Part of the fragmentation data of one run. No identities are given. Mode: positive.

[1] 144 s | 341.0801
- INTENSE [> 25 %]: 221.070	249.065	277.060	305.057
- MODERATE [5–25 %]: 193.076	205.073	222.072	233.072	250.064	261.065	306.056	323.062	324.070
- FAINT [≤ 5 %]: 97.101

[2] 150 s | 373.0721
- INTENSE [> 25 %]: 263.046	291.041	293.053	337.045	355.056
- MODERATE [5–25 %]: 58.962	144.080	235.046	247.051	265.060	292.046	309.054	338.047
- FAINT [≤ 5 %]: 102.057	181.079	236.999	263.983	308.821

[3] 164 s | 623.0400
- INTENSE [> 25 %]: 477.989	540.006	558.017
- MODERATE [5–25 %]: 331.956	351.960	393.971	413.976	415.971	455.986	475.994	541.009
- FAINT [≤ 5 %]: 289.943	478.988

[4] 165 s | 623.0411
- INTENSE [> 25 %]: 477.988	540.006	558.017	623.032
- MODERATE [5–25 %]: 331.953	353.954	393.972	413.978	415.970	455.988	475.993	541.015
- FAINT [≤ 5 %]: 289.945	329.959	351.959	478.988

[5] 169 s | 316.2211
- INTENSE [> 25 %]: 195.056	235.052	251.044	279.040
- MODERATE [5–25 %]: 86.099	128.109	129.066	213.074	223.047	224.032	236.055	252.049	253.054	280.042	297.049
- FAINT [≤ 5 %]: 107.050	140.048	252.017

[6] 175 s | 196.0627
- INTENSE [> 25 %]: 80.050	108.044	136.039
- FAINT [≤ 5 %]: 92.049	107.048	109.048

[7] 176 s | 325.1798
- INTENSE [> 25 %]: 207.112	325.176
- MODERATE [5–25 %]: 82.065	83.050	101.060	107.060	108.046	189.102	208.114	225.125
- FAINT [≤ 5 %]: 190.018

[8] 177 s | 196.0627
- INTENSE [> 25 %]: 80.049	108.044	136.039
- MODERATE [5–25 %]: 109.048	178.050
- FAINT [≤ 5 %]: 81.053

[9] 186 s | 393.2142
- INTENSE [> 25 %]: 393.211
- MODERATE [5–25 %]: 86.095	120.081
- FAINT [≤ 5 %]: 122.072

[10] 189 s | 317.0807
- INTENSE [> 25 %]: 108.044	136.037	146.023	281.055	299.065
- MODERATE [5–25 %]: 80.048	118.029	137.041	282.061
- FAINT [≤ 5 %]: 95.086	300.074

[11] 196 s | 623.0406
- INTENSE [> 25 %]: 477.989	540.007	623.031
- MODERATE [5–25 %]: 331.955	351.961	393.972	413.978	415.972	455.987	475.995	541.009	558.018
- FAINT [≤ 5 %]: 289.941	478.988	559.015

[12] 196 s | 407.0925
- INTENSE [> 25 %]: 371.065	372.066	389.075
- MODERATE [5–25 %]: 315.080	327.074	343.071	344.074	373.070	390.077	391.119
- FAINT [≤ 5 %]: 196.043

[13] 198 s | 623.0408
- INTENSE [> 25 %]: 477.990	540.005	558.017	623.032
- MODERATE [5–25 %]: 331.953	393.970	413.979	415.972	455.988	475.992	541.007
- FAINT [≤ 5 %]: 269.936	351.959	373.961	457.982

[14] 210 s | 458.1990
- INTENSE [> 25 %]: 299.102	317.112
- MODERATE [5–25 %]: 126.094	138.092	139.096	258.077	281.103	300.106	304.081	318.113
- FAINT [≤ 5 %]: 124.076	226.045	251.142	287.071

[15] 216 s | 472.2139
- INTENSE [> 25 %]: 299.103	300.105	317.113
- MODERATE [5–25 %]: 138.091	182.083	318.117	335.122
- FAINT [≤ 5 %]: 72.081	124.075	167.086	281.089	285.090	298.972

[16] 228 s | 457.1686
- INTENSE [> 25 %]: 299.102	317.115
- MODERATE [5–25 %]: 83.085	126.092	281.094	300.106	318.115	403.131	421.135	439.148
- FAINT [≤ 5 %]: 271.107

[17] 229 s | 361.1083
- INTENSE [> 25 %]: 162.055	180.065
- MODERATE [5–25 %]: 106.065	134.061	163.058

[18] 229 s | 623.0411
- INTENSE [> 25 %]: 477.987	540.006	558.017
- MODERATE [5–25 %]: 351.958	393.970	413.976	415.973	455.989	475.994	541.006
- FAINT [≤ 5 %]: 289.942

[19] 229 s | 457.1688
- INTENSE [> 25 %]: 299.101	317.113	400.058	401.058
- MODERATE [5–25 %]: 126.089	136.077	225.098	281.090	300.085	344.065	356.072	372.067	373.068	403.125	418.059	421.138	439.148	440.148

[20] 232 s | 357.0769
- INTENSE [> 25 %]: 162.055	321.050	339.062
- MODERATE [5–25 %]: 123.044	180.065	199.182	279.041	317.123	322.051	340.065
- FAINT [≤ 5 %]: 280.040	341.064

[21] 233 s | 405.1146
- INTENSE [> 25 %]: 369.087	387.097
- MODERATE [5–25 %]: 313.095	325.096	341.093	346.082	370.091	388.101
- FAINT [≤ 5 %]: 297.107	326.097

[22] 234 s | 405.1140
- INTENSE [> 25 %]: 369.088	387.096
- MODERATE [5–25 %]: 91.053	325.094	341.092	370.091	388.103
- FAINT [≤ 5 %]: 371.095

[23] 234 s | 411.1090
- INTENSE [> 25 %]: 374.075	375.079
- MODERATE [5–25 %]: 160.042	178.051	202.082	226.060	286.082	290.092	320.067	330.088	346.083	347.060	375.047	392.087	393.089
- FAINT [≤ 5 %]: 187.146	303.065	321.075

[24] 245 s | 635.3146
- INTENSE [> 25 %]: 343.164	635.311
- MODERATE [5–25 %]: 344.168	467.244	510.222	511.230
- FAINT [≤ 5 %]: 317.119

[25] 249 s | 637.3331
- INTENSE [> 25 %]: 343.165	344.172
- MODERATE [5–25 %]: 345.177	469.258	470.258	512.240

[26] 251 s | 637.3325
- INTENSE [> 25 %]: 343.165	344.173	637.324
- MODERATE [5–25 %]: 180.100	345.173	469.257	512.239	513.242
- FAINT [≤ 5 %]: 470.258

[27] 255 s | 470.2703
- INTENSE [> 25 %]: 345.180	346.184	470.266
- MODERATE [5–25 %]: 126.091	166.087	271.146	285.159	344.172

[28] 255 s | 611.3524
- INTENSE [> 25 %]: 344.167	468.246	469.250	593.334
- MODERATE [5–25 %]: 180.100	287.180	301.156	343.161	345.178	346.187	437.120	466.240	594.347

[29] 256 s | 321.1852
- INTENSE [> 25 %]: 108.080	136.074	150.091
- MODERATE [5–25 %]: 83.085	109.063	122.096	126.091	137.078	148.075	151.094	168.101	169.105	178.087	196.097
- FAINT [≤ 5 %]: 79.054	93.058	109.084	233.168

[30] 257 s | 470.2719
- INTENSE [> 25 %]: 345.181
- MODERATE [5–25 %]: 126.090	166.084	344.173	346.182

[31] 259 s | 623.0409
- INTENSE [> 25 %]: 477.989	540.006	558.017	623.032
- MODERATE [5–25 %]: 289.942	331.953	351.959	393.971	413.979	415.975	455.987	457.981	475.996	541.010
- FAINT [≤ 5 %]: 180.102	478.984

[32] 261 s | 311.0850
- INTENSE [> 25 %]: 92.049	108.044	156.010	156.076
- MODERATE [5–25 %]: 65.039	125.058	127.050	141.053	154.061	157.079	173.057	245.105
- FAINT [≤ 5 %]: 124.050	155.069	218.023

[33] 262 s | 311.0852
- INTENSE [> 25 %]: 92.049	108.044	156.077
- MODERATE [5–25 %]: 93.054	127.050	141.053	154.061	155.069	156.011	157.081	173.058	218.023
- FAINT [≤ 5 %]: 140.042	245.100

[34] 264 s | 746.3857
- INTENSE [> 25 %]: 180.102	303.169
- MODERATE [5–25 %]: 181.105	304.180	317.116	442.198	444.211	536.113	583.126	609.295

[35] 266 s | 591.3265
- INTENSE [> 25 %]: 344.172	345.180	470.264
- MODERATE [5–25 %]: 343.165	468.249	469.256	471.269
- FAINT [≤ 5 %]: 346.183

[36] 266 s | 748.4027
- INTENSE [> 25 %]: 180.102
- MODERATE [5–25 %]: 181.106	305.185	306.188	444.209

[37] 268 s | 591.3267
- INTENSE [> 25 %]: 345.181	470.265
- MODERATE [5–25 %]: 343.165	344.172	346.184	471.269
- FAINT [≤ 5 %]: 468.251	469.255

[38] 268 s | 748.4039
- INTENSE [> 25 %]: 180.102
- MODERATE [5–25 %]: 181.104	303.171	304.172	305.185	444.215
- FAINT [≤ 5 %]: 306.189	445.209

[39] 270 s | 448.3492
- INTENSE [> 25 %]: 128.071	430.332	431.336
- MODERATE [5–25 %]: 100.074	161.133	273.221
- FAINT [≤ 5 %]: 255.210	432.339

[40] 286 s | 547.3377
- INTENSE [> 25 %]: 299.175	300.179
- MODERATE [5–25 %]: 123.079	301.184	422.238	423.247	424.256	545.335	547.332

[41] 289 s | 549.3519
- INTENSE [> 25 %]: 299.175	300.183	301.190	424.260	426.274
- MODERATE [5–25 %]: 302.194	425.267	427.281	547.333
- FAINT [≤ 5 %]: 423.254

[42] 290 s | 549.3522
- INTENSE [> 25 %]: 299.175	300.183	301.188
- MODERATE [5–25 %]: 424.258	425.267	426.273	549.344

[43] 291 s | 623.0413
- INTENSE [> 25 %]: 477.990	540.007	558.015
- MODERATE [5–25 %]: 331.953	351.961	393.971	413.976	415.974	455.990	475.995	478.988	541.011
- FAINT [≤ 5 %]: 353.955	373.963	457.982

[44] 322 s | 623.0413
- INTENSE [> 25 %]: 477.988	540.006	558.018
- MODERATE [5–25 %]: 331.952	351.963	353.956	393.972	413.977	415.971	455.988	457.984	475.994	478.984	541.010
- FAINT [≤ 5 %]: 269.938	289.945	333.952	416.962

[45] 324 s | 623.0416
- INTENSE [> 25 %]: 477.988	540.007
- MODERATE [5–25 %]: 331.953	393.969	413.978	415.972	455.988	475.992	541.006	558.018
- FAINT [≤ 5 %]: 289.943	457.985	478.987

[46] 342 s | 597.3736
- INTENSE [> 25 %]: 180.101
- MODERATE [5–25 %]: 181.105	303.171	305.184
- FAINT [≤ 5 %]: 123.042	304.175

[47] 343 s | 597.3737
- INTENSE [> 25 %]: 180.102
- MODERATE [5–25 %]: 181.105	182.107	303.172	305.185

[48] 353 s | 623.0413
- INTENSE [> 25 %]: 477.990	540.006	623.033
- MODERATE [5–25 %]: 331.953	353.956	393.971	413.975	415.971	455.991	457.988	475.993	541.011	558.017
- FAINT [≤ 5 %]: 274.931	289.943	478.989

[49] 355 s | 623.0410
- INTENSE [> 25 %]: 477.988	540.006	558.020
- MODERATE [5–25 %]: 331.953	351.956	373.961	393.970	413.981	415.973	455.987	457.988	475.994	541.008
- FAINT [≤ 5 %]: 478.987	559.028	602.022

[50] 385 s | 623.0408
- INTENSE [> 25 %]: 477.989	540.006	623.032
- MODERATE [5–25 %]: 331.956	351.960	393.975	413.977	415.969	416.957	455.986	475.993	541.005	558.017

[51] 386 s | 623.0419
- INTENSE [> 25 %]: 477.987	540.006	558.017
- MODERATE [5–25 %]: 289.940	331.952	351.961	393.968	395.964	413.976	415.970	455.986	457.986	475.993	541.008	559.013

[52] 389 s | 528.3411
- INTENSE [> 25 %]: 229.157	236.093	321.257	339.270	492.312	493.316
- MODERATE [5–25 %]: 81.070	109.103	135.116	136.037	145.100	147.114	161.133	189.161	211.149	231.172	295.239	382.202

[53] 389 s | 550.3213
- INTENSE [> 25 %]: 532.302	550.316
- MODERATE [5–25 %]: 533.310
- FAINT [≤ 5 %]: 337.121	423.080

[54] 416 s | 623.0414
- INTENSE [> 25 %]: 477.992	540.006	558.019
- MODERATE [5–25 %]: 331.953	351.957	393.972	413.976	415.971	455.987	457.982	475.993	478.980	541.007
- FAINT [≤ 5 %]: 353.952	559.017

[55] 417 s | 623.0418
- INTENSE [> 25 %]: 477.989	540.004	558.016
- MODERATE [5–25 %]: 331.956	351.958	373.961	393.969	413.975	415.974	455.988	457.987	475.995	478.979	541.014
- FAINT [≤ 5 %]: 247.935

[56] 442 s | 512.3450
- INTENSE [> 25 %]: 121.101	135.117	149.132	154.049	177.127	236.092	323.274	341.284	494.327	495.330
- MODERATE [5–25 %]: 109.102	147.117	159.117	163.148	189.162	191.142	218.080	304.154

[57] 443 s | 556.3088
- INTENSE [> 25 %]: 556.302
- MODERATE [5–25 %]: 237.109	512.308	513.310
- FAINT [≤ 5 %]: 123.043	293.138	367.178

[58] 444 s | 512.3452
- INTENSE [> 25 %]: 135.115	149.131	154.049	177.128	236.092	323.273	341.284	494.328	495.332
- MODERATE [5–25 %]: 107.085	109.101	121.102	147.116	161.133	163.148	217.197	218.080	342.287

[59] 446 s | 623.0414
- INTENSE [> 25 %]: 477.989	540.005	558.014
- MODERATE [5–25 %]: 331.957	351.961	393.971	395.964	413.981	415.970	455.985	457.986	475.991	478.988	541.007
- FAINT [≤ 5 %]: 291.935	411.977

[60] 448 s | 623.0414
- INTENSE [> 25 %]: 477.988	540.005	558.017
- MODERATE [5–25 %]: 331.955	351.956	393.968	413.976	415.974	455.987	457.986	475.995	479.002	541.007	559.020
- FAINT [≤ 5 %]: 125.990	289.943	352.950	495.998

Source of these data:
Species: Homo sapiens
Mass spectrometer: maXis
Material: feces
Clinical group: ulcerative colitis
Project: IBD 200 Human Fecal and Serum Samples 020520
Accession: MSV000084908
